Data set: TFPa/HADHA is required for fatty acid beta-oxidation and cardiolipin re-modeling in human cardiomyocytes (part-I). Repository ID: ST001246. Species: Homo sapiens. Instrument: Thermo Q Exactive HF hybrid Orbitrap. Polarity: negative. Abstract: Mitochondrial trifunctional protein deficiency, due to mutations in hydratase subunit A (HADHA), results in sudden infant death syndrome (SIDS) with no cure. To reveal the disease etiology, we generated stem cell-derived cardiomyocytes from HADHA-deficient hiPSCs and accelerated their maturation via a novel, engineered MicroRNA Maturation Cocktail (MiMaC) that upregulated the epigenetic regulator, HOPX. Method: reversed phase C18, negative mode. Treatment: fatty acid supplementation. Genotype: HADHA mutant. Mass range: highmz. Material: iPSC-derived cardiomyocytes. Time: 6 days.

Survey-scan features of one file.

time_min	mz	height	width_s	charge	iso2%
8.61	1618.9303	1.8e4	2	-	-
8.61	1740.9444	1.6e4	4	-	-
8.62	1723.9362	3.1e4	4	-	-
8.62	1268.8520	2.7e4	1	-	-
8.62	1746.9545	2.1e4	3	-	-
8.62	1731.9617	1.6e4	2	-	-
8.64	1604.9458	2.6e4	3	-	-
8.64	1634.9522	1.7e4	4	-	-
8.64	1765.9564	1.6e4	2	1	80
8.64	1700.8815	1.6e4	2	-	-
8.64	1544.3847	7.6e4	3	1	86
8.64	1560.3747	7.0e4	3	1	-
8.64	1533.3543	5.0e4	3	-	-
8.64	1543.3838	4.6e4	3	-	-
8.64	1294.8682	2.1e4	4	-	-
8.64	1544.9445	1.9e4	4	-	-
8.64	1518.9275	1.8e4	5	-	-
8.65	1534.3569	8.1e4	3	1	-
8.66	1348.9355	2.4e4	5	-	-
8.66	1549.3804	1.6e4	3	1	-
8.67	1407.9733	5.1e4	5	1	-
8.69	1667.9503	3.1e4	5	-	-
8.69	1347.9335	2.8e4	7	-	-
8.69	1673.9887	2.4e4	3	-	-
8.69	1681.9916	2.2e4	5	-	-
8.69	1593.9943	2.0e4	4	-	-
8.69	1603.9472	1.9e4	5	-	-
8.69	1295.8728	1.8e4	7	-	-
8.69	1588.9902	1.7e4	1	-	-
8.69	1503.1961	1.5e4	3	-	-
8.69	1395.9306	4.7e4	7	-	-
8.69	1502.2377	1.9e4	4	1	49
8.70	1545.9770	4.8e4	5	-	-
8.70	1690.9851	1.8e4	3	1	-
8.71	1627.9835	2.4e4	4	1	-
8.71	1682.9903	2.3e4	3	-	-
8.71	1674.9963	1.9e4	3	1	-
8.71	1608.9776	9.3e4	4	1	38
8.71	1485.9790	8.5e4	5	1	50
8.71	1433.9871	8.2e4	5	1	-
